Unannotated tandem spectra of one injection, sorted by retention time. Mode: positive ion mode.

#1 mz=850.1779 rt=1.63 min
86.0956 8
229.1544 100
230.1583 13
231.1705 19
622.0266 8

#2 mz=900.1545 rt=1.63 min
116.0709 28
136.0745 29
158.0278 4
262.1099 4
279.1339 100
280.1388 20

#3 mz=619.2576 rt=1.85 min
86.0968 4
134.0435 5
217.0820 6
244.0925 7
245.0771 16
262.1016 6
287.9482 5
289.9426 6
291.9374 4
331.9530 14
351.9597 9
352.9409 5
373.9644 6
393.9721 26
395.9670 5
413.9756 12
415.9744 11
416.9632 5
455.9843 20
457.9832 4
475.9937 17
477.9904 40
478.9910 6
519.9998 5
540.0053 100
541.0110 9
558.0149 34

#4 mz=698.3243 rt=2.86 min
84.0456 21
86.0611 18
86.0961 100
116.0715 21
129.1011 20
136.0741 33
145.0986 18
155.0813 34
167.0771 18
189.0895 29
201.1240 20
217.0795 38
229.1530 47
231.1694 16
238.1387 16
272.1661 15
287.1168 18
391.7498 15
409.7325 15
458.1924 16
475.2425 15
559.2694 15
630.3374 17
661.0480 27
663.3323 20
676.3466 18
678.3338 17
681.0154 16

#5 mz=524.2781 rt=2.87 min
116.0712 5
171.1508 62
172.1525 6
180.0865 4
197.1270 5
199.1431 20
217.1302 6
245.1187 9
360.6892 6
372.6843 5
373.1813 4
376.6812 40
377.1837 25
377.6836 5
395.1552 10
425.2101 100
425.7078 40
426.2109 13
508.2383 21

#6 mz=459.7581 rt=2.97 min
86.0958 16
120.0816 19
170.0565 16
171.1501 100
172.1500 16
175.0478 22
199.1458 50
208.0670 17
233.1253 20
240.1011 19
251.0985 16
270.1803 19
303.0267 22
322.1800 19
324.8982 16
327.0678 17
337.1943 18
350.0011 17
360.6885 17
361.8203 18
369.2430 17
379.1929 17
380.1332 18
392.2211 16
430.2190 19
443.2027 17
449.2796 20
457.2335 22

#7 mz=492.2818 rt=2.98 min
110.0694 21
132.1012 17
140.0725 15
154.1431 14
169.1306 13
183.1472 21
184.1102 25
185.0956 25
197.1261 65
198.1271 13
213.1264 18
230.1114 47
235.1067 14
263.1391 100
264.1420 15
296.1962 73
356.1876 13
360.1409 16
360.1888 70
361.2021 12
365.1695 14
381.2178 19
394.2342 15
409.2127 27
410.2174 14
419.0131 12
446.1936 14
479.4867 13

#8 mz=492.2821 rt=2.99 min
86.0951 30
116.0683 22
147.1204 20
169.1332 36
185.0916 18
188.8097 17
195.1187 31
197.1261 50
226.1164 16
227.1362 16
229.1591 28
246.1187 20
247.0941 17
263.1409 100
264.1404 32
279.1717 21
297.2003 24
309.1584 24
352.1232 15
360.1932 80
361.1993 23
367.2770 19
378.1597 18
397.2486 18
409.1985 17
410.2123 23
426.2358 18
453.5556 16

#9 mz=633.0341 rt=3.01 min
84.0819 10
86.0968 34
136.0773 12
170.1412 9
187.0711 19
197.1342 27
198.0857 11
211.1451 12
213.1235 100
214.1288 11
226.1153 12
229.1564 14
296.2012 10
340.1635 13
390.1231 10
410.2353 19
424.2729 10
436.2236 10
450.1697 9
453.2438 23
454.2506 14
477.7322 10
492.2784 9
493.2532 10
522.8079 13
622.3287 12
625.3576 13
626.3624 10

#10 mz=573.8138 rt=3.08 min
86.0953 8
120.0795 9
126.0563 4
171.1501 27
183.1465 4
199.1434 23
201.1244 6
227.1107 5
376.6896 7
425.2085 7
426.2150 17
426.7224 20
427.2162 6
455.2665 4
474.7449 100
475.2458 62
475.7433 19
476.2514 4
572.0321 9

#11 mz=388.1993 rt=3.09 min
80.9469 18
86.0952 38
120.0806 100
166.0467 13
166.0854 33
171.1538 40
177.1062 13
197.1312 27
198.1292 12
208.0820 17
232.1176 11
243.0764 14
276.1644 12
281.0986 12
281.8310 11
300.9681 12
311.1388 12
340.0768 11
342.1702 11
346.6783 12
351.1583 16
368.6691 20
370.1356 14
375.0909 12
378.1413 11

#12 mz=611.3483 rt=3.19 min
101.0732 13
109.0536 11
110.0763 12
112.0891 11
113.0674 10
116.0685 13
120.0801 23
132.0102 9
167.1216 9
169.1323 24
175.0927 10
225.1346 9
229.1529 13
245.1133 100
246.1153 23
265.2299 10
282.1542 10
311.1744 11
355.1599 9
373.6707 10
447.6526 10
450.2284 10
492.3201 12
503.8975 12
515.8196 10
551.3927 10
555.1911 11
583.3318 26

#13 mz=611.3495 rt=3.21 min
86.0995 8
169.1390 12
181.0957 11
197.1323 22
198.1277 7
227.1028 12
245.1144 100
296.1974 26
306.1553 13
336.8853 11
343.1862 8
355.1627 10
356.1672 7
367.2576 8
393.6963 8
396.2687 9
427.2724 12
455.2635 12
466.1855 7
472.2975 12
492.3265 11
500.2420 8
524.6005 8
537.1207 9
555.3311 7
563.1727 11
583.3136 39
609.3438 11

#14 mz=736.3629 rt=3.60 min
86.0951 22
120.0797 17
129.1012 11
201.1292 10
212.1138 10
225.1214 10
226.1227 10
245.1147 11
292.1344 17
408.1285 10
409.2127 11
448.2356 12
479.7412 26
496.7199 11
498.8277 11
512.7918 11
529.6650 13
547.7805 11
554.3042 10
565.8029 10
584.2686 20
597.5762 12
641.3557 15
706.4079 12
711.6202 11
715.8921 21
719.7154 11
736.3591 100

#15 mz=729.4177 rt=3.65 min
113.0736 14
120.0808 46
127.0864 21
129.1050 13
195.0733 15
199.1074 35
200.1387 48
201.1518 13
227.1010 29
228.1286 13
229.1190 23
231.1723 17
314.1856 20
325.8962 15
342.1804 23
344.1805 100
346.1901 17
389.0963 14
427.2708 14
472.2938 17
508.2829 16
524.2730 13
531.2983 13
583.3250 46
584.3115 20
598.3239 16
620.3423 17
638.3567 20

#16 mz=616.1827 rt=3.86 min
84.0795 12
99.9986 20
121.9789 14
170.0614 14
173.0554 14
178.1195 18
196.9021 14
212.1036 12
297.0943 15
301.2001 14
341.2151 13
352.1646 17
353.9637 16
358.6797 13
382.1891 16
393.9678 12
411.9902 14
442.7728 17
446.7474 14
455.9910 42
465.1977 12
472.7794 13
475.9890 17
477.9771 52
536.1365 14
540.0013 100
558.0056 20
616.1741 62

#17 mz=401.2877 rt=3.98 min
99.0454 10
118.9689 4
155.0838 8
168.1030 5
175.1059 7
182.1846 15
194.9355 8
197.0717 7
200.0385 8
202.1054 9
206.9256 8
213.1622 6
218.8979 7
242.9230 10
248.1384 8
288.0640 9
295.9734 10
298.9830 6
303.1363 7
323.0668 9
325.9542 6
393.9690 13
401.2892 100

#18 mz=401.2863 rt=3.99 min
100.9444 7
113.9686 5
115.9639 4
133.9728 11
134.9006 5
139.1125 5
156.8908 4
158.0906 3
162.9366 7
186.8511 6
194.9915 7
227.0517 4
234.8673 4
237.9984 4
247.9370 10
252.9088 8
254.9393 7
260.9070 9
266.7958 3
280.8898 7
296.1724 7
313.1780 4
319.9569 6
375.9565 5
396.9989 4
397.9520 4
399.3507 5
401.2859 100

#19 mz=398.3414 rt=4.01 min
80.9483 10
82.0656 7
99.0995 5
117.9579 9
120.0813 8
130.0688 12
140.0686 8
143.0147 7
152.0334 7
167.0761 8
187.0242 7
203.0621 14
207.8486 10
210.9571 9
277.9942 9
291.9359 9
301.0103 14
314.8889 9
332.9635 7
334.9290 5
349.9665 7
352.1637 7
372.9321 6
395.2629 15
398.3434 100

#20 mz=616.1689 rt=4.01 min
233.0260 34
240.8696 35
250.9191 33
261.1388 35
276.1271 34
283.1416 41
321.8763 41
346.8914 40
351.0222 35
353.9010 46
353.9566 50
373.0396 35
396.8893 38
403.8954 39
410.7860 31
412.1987 67
429.9058 35
434.9484 34
455.9982 35
475.9956 44
477.9838 57
494.0077 44
499.1650 65
540.0051 100
557.1531 69
558.0176 34
576.9604 32
613.4363 44

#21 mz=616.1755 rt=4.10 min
102.0536 15
129.0991 16
203.9904 14
279.1119 17
279.1484 16
288.9243 14
311.9824 17
342.2100 16
356.0024 18
378.1879 15
413.9923 21
416.9747 16
445.2181 16
448.2789 14
455.9801 16
477.9933 32
496.0192 15
526.8934 15
540.0027 51
543.3071 19
554.2435 19
554.9922 20
556.1458 16
557.1622 55
558.0495 21
558.1640 26
559.0390 16
616.1730 100

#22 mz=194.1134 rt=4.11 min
79.0565 5
107.0494 75
113.9405 5
117.0721 5
120.0828 4
134.0926 4
135.0429 100
136.0478 17
137.1114 6
140.9572 5
150.1185 8
194.1166 4

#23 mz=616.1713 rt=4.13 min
129.1001 10
136.0759 11
185.1641 19
204.9714 11
227.9911 12
232.9213 12
235.0394 11
245.0796 13
288.8931 17
290.9699 14
312.9868 12
351.9632 13
353.0213 13
358.8599 11
392.8697 13
393.9676 12
406.7901 11
413.9800 10
447.2753 14
468.8594 10
497.1418 11
540.0163 20
557.1633 48
558.0213 11
558.1648 19
568.2843 12
572.1437 16
616.1765 100

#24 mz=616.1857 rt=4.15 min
83.0599 15
155.1551 16
191.0426 20
269.9286 24
274.9477 17
286.9641 16
292.9155 13
309.9582 32
317.2111 17
346.9870 14
349.9644 14
354.8533 14
370.9552 13
388.7903 13
413.9733 12
415.9605 25
437.9430 13
444.9956 17
453.2107 13
475.9973 23
477.9917 33
520.0567 19
539.9903 28
557.1667 63
559.1823 20
567.6241 17
588.2875 13
616.1772 100

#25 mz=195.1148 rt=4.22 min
84.9599 6
98.0588 7
103.0502 6
105.0498 9
107.0485 33
109.9603 6
110.0709 7
111.9467 4
135.0441 100
136.0449 6
149.1098 14
153.1367 9
154.0721 6
167.9706 6

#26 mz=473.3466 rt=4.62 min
86.0941 9
141.1061 11
194.9377 7
222.8988 6
228.9155 9
234.8548 5
239.1119 9
275.0610 8
288.1331 11
289.1903 7
297.1683 8
300.0011 11
302.2116 7
303.1232 6
315.0771 8
372.0645 8
373.1342 7
377.0140 6
387.9669 10
402.9918 6
412.9253 4
413.9485 8
417.2318 6
447.2634 9
473.3460 100

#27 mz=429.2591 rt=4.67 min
90.9760 12
152.8923 6
158.9623 7
167.0471 3
210.0557 7
210.1588 5
233.0660 5
246.1339 7
268.9324 7
275.0521 7
286.2925 4
311.3673 7
321.1492 6
343.1153 6
354.2549 6
382.8367 3
385.6934 7
409.0471 4
411.2504 8
412.1875 5
412.2605 4
429.2607 100

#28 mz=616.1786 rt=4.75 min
103.0114 15
127.9865 15
128.9543 12
193.1653 13
226.9528 13
244.0884 14
269.9359 12
291.9296 13
308.9496 15
318.1516 21
330.0103 14
377.3344 17
391.9847 13
393.9670 28
401.2618 14
404.1883 15
415.0155 13
444.9434 12
444.9913 14
455.9839 14
477.9870 21
540.0076 85
557.1632 26
558.0165 47
558.1759 32
559.1533 12
579.8804 20
616.1747 100

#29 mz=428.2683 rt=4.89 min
245.1537 9
355.2635 100
356.2670 25
411.2241 4

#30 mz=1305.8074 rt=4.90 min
489.2358 100
490.2364 21
491.2326 30
492.2391 9
840.5686 5
861.5444 10
897.5228 55
898.5350 22
899.5286 17
900.5247 11

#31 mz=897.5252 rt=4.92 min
80.9475 6
431.2774 4
432.2862 6
453.2596 22
489.2360 100
490.2368 20
491.2339 30
492.2349 12
861.5359 6
862.5289 4

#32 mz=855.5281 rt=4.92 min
86.0951 5
164.0876 5
268.1402 5
308.0901 5
336.1680 4
338.1512 5
345.2261 4
355.2732 4
373.2704 4
431.2749 5
445.1992 5
447.2428 41
448.2529 8
453.2545 17
465.2518 73
465.4684 5
466.2539 32
483.2605 12
505.1989 5
521.1681 4
534.7580 5
545.2505 5
567.1647 5
581.3786 5
644.0104 6
723.3241 6
787.2099 4
855.5331 100

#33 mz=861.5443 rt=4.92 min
129.1071 10
211.1507 8
243.1386 8
355.2599 20
356.2615 7
373.2592 7
378.7255 8
404.1771 10
417.2416 9
431.2769 29
432.2536 7
432.3387 7
447.2449 10
453.2591 100
454.2587 36
455.2409 8
455.2800 9
467.2500 11
510.3047 7
510.7518 8
588.3452 7
595.6384 7
642.8710 9
650.8819 8
657.8176 10
843.4686 7
843.5421 7
855.5275 9

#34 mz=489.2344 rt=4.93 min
80.9486 61
82.9434 13
112.0857 11
121.1048 11
127.0710 12
151.1133 13
213.1629 14
220.9364 16
293.0512 17
310.2639 12
319.2497 13
363.1764 11
389.0857 14
411.2225 13
429.2307 27
431.2767 100
432.2838 22
435.2434 16
440.2515 11
447.2415 88
448.2482 20
453.2603 72
454.2673 32
456.2513 14
465.2552 96
466.2499 15
483.2590 18
489.2358 16

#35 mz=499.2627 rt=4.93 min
244.1040 4
410.1990 5
453.2592 100
454.2581 19
455.2589 10
471.2708 8

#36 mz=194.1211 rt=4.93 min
79.0542 7
100.0192 10
107.0490 39
108.0822 4
135.0427 100
160.0289 5
177.0762 7
194.1230 7

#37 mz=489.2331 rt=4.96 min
80.9484 86
82.9428 25
90.9749 14
105.0728 11
136.9188 10
158.9639 11
179.0435 15
196.9653 15
197.0032 11
199.0719 11
227.1806 12
236.9196 11
259.0232 10
297.1638 16
313.0468 13
317.0980 11
355.2548 11
386.1864 11
393.9737 15
430.2314 18
431.2775 80
438.7755 11
447.2399 48
448.2500 17
449.2482 11
453.2614 100
454.2638 16
465.2534 64

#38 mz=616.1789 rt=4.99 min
114.0852 8
164.9327 11
238.8880 7
274.9451 9
352.8446 7
354.8951 7
357.2421 8
364.8730 10
391.1616 9
413.9774 11
431.2708 11
447.2371 8
453.2513 8
455.2693 8
475.9827 11
478.0002 13
494.8322 8
496.1627 8
505.1972 16
513.1437 10
540.0150 23
555.1774 7
557.1691 27
558.0217 12
558.1735 12
559.1794 8
614.1746 11
616.1730 100

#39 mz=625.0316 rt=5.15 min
477.9901 5
540.0061 12
622.0288 100
623.0327 17

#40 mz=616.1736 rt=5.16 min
125.9883 8
220.9394 8
245.9406 6
251.8374 6
282.8986 7
308.9411 6
333.9549 6
353.9608 5
364.8110 5
375.9690 5
393.9828 8
415.9738 9
463.9376 5
475.9927 11
477.9851 6
498.1514 10
511.1556 5
540.0078 26
555.1790 7
557.1659 57
558.0024 10
558.1682 35
559.1664 10
572.1478 7
601.1505 9
603.1540 5
614.1753 7
616.1769 100

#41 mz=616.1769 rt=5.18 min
173.0155 4
187.9590 4
201.1219 3
242.9827 3
250.8698 4
253.0289 3
288.9272 4
335.0103 3
351.9599 3
393.9722 3
395.9884 4
458.0106 4
512.1730 3
516.8134 3
539.8449 3
540.0024 18
543.2211 4
544.1453 4
557.1657 38
558.0258 5
558.1656 24
559.1699 5
564.7803 3
574.1684 4
579.2519 3
603.1580 3
614.1818 8
616.1760 100

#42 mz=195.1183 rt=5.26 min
77.0411 13
95.0466 8
105.0455 5
106.9787 8
107.0487 41
108.0526 21
135.0443 100
135.0918 7
143.9140 9
152.9314 7
175.0024 8

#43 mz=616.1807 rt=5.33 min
78.9803 2
132.9865 2
135.0025 2
136.1112 2
158.9639 2
167.9382 2
248.9766 2
309.9539 2
318.8863 2
326.8672 2
376.8212 2
381.8958 2
393.9752 6
418.8074 2
474.7935 3
479.8777 2
504.9862 2
507.0892 2
540.0137 5
544.1448 2
552.2734 2
557.1652 38
558.0201 3
558.1619 13
572.1699 3
573.1740 2
614.1810 9
616.1794 100

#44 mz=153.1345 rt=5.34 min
83.0674 80
94.0610 53
96.8958 100
110.0685 65
111.0890 100
124.9638 88
125.1090 67
126.1088 84
126.9010 82
133.0745 47
138.1143 78

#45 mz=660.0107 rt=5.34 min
99.9867 7
128.9536 7
194.9315 9
212.1365 7
245.1162 14
246.8791 7
256.9064 9
268.8747 8
324.8966 9
337.9162 8
342.8297 8
361.0226 11
362.0860 11
404.8005 7
430.9930 8
470.8978 7
470.9547 10
502.8578 7
545.4173 8
557.1719 7
558.1768 17
560.8654 8
567.8328 11
580.3200 7
616.1796 100
617.1758 41
618.1870 8
632.1546 8

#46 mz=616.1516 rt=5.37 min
240.0998 4
245.9346 6
317.1119 5
342.9789 5
350.8481 4
415.9735 8
455.9849 6
477.9931 14
499.1505 6
540.0056 15
555.1761 9
556.1725 10
557.1636 100
558.1685 59
559.1680 6
598.1800 4
614.0840 5
614.1897 22

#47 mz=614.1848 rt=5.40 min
82.9423 11
169.0658 9
175.0328 6
184.9075 7
234.9093 12
262.9252 8
292.8592 7
298.8344 9
326.1041 8
333.8316 12
357.0344 10
362.8715 6
417.0205 8
428.7683 7
460.8772 8
495.7433 6
497.1502 7
498.1560 16
503.1479 7
511.9136 6
524.1597 6
555.1645 10
557.1635 100
558.1694 60
559.1324 6
570.1660 7
572.1549 15
601.1536 9

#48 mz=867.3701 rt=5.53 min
158.0593 4
226.9500 5
437.1967 5
453.1676 100
454.1691 28
455.1646 17
456.1725 4

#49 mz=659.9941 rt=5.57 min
80.9501 12
82.9424 8
224.1400 9
276.8941 11
320.8876 11
350.8882 14
370.1445 11
376.0678 12
391.8400 8
404.8558 8
430.1820 8
437.1852 9
438.9304 10
456.8555 12
466.8204 8
486.7756 9
494.7746 10
527.1736 13
528.7266 9
557.1642 19
558.1685 10
567.1563 10
590.0336 9
593.0627 9
616.1758 100
617.1844 32
638.1675 8
657.3860 10

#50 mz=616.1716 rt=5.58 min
248.9202 3
336.0710 3
393.9818 2
415.9663 3
484.7984 2
530.1440 3
540.0053 5
540.1733 2
543.1444 2
555.1568 3
557.1621 55
558.1682 22
572.1412 5
614.1785 20
616.1757 100

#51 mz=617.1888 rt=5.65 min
90.9760 5
125.9932 6
206.9749 5
267.9385 6
290.9259 5
307.9605 7
309.9479 7
331.9604 14
349.9655 6
350.9474 6
370.9572 8
393.9719 17
411.9795 7
413.9762 17
415.9700 14
455.9907 23
457.9891 5
475.9940 34
477.9885 41
540.0089 100
544.1534 6
557.1629 70
558.0225 18
558.1707 26
559.1633 7
572.1419 8
614.1903 9
615.1877 8

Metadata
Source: Bacteroides fragilis
Mass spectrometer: maXis
Strain: Bacteroides fragilis CL03T12C07
Time: 72 h anaerobic incubation
Method: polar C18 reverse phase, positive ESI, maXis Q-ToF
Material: bacterial culture
Medium: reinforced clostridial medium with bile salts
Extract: methanol
Study: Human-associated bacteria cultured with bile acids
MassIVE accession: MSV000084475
